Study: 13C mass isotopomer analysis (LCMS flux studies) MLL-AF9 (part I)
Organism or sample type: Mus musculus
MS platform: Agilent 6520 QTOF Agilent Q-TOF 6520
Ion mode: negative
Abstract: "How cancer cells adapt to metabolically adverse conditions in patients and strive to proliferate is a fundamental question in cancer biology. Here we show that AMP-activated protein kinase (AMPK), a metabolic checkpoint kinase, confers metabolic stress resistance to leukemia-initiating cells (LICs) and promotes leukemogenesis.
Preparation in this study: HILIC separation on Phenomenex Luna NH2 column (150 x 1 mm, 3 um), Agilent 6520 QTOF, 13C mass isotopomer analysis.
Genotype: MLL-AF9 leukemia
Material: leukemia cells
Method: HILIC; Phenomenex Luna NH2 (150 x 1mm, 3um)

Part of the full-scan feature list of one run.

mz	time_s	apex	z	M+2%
403.049	1622	1.2e3	-	-
257.924	1623	4.1e3	-	-
293.177	1623	3.8e3	-	-
324.072	1623	3.0e3	-	-
288.092	1623	2.5e3	-	-
422.107	1623	1.6e3	-	-
500.266	1623	1.5e3	-	-
299.079	1623	1.4e3	-	-
347.107	1624	5.1e3	1	-
425.056	1624	3.4e3	-	-
288.096	1624	2.7e3	-	-
330.079	1624	1.7e3	-	-
289.079	1624	1.7e3	-	-
427.052	1624	1.6e3	-	-
543.284	1624	1.5e3	-	-
317.099	1624	1.3e3	-	-
463.033	1625	3.2e3	-	-
269.249	1625	2.6e3	-	-
497.285	1625	1.9e3	-	-
307.193	1625	1.8e3	-	-
473.254	1625	1.5e3	-	-
477.053	1625	1.4e3	-	-
195.031	1625	1.3e3	-	-
337.203	1625	1.2e3	-	-
274.051	1626	2.3e3	-	-
420.085	1626	1.8e3	-	-
421.288	1626	1.2e3	-	-
271.156	1627	3.5e3	-	-
269.246	1627	2.2e3	-	-
397.010	1627	1.4e3	-	-
321.207	1627	1.2e3	-	-
358.157	1628	1.8e3	-	-
615.170	1628	1.3e3	-	-
134.893	1629	2.4e3	-	-
388.130	1630	2.2e3	-	-
198.952	1630	1.3e3	-	-
261.055	1630	1.2e3	-	-
513.068	1631	3.2e3	1	63
587.107	1631	2.7e3	1	-
349.087	1631	2.4e3	-	-
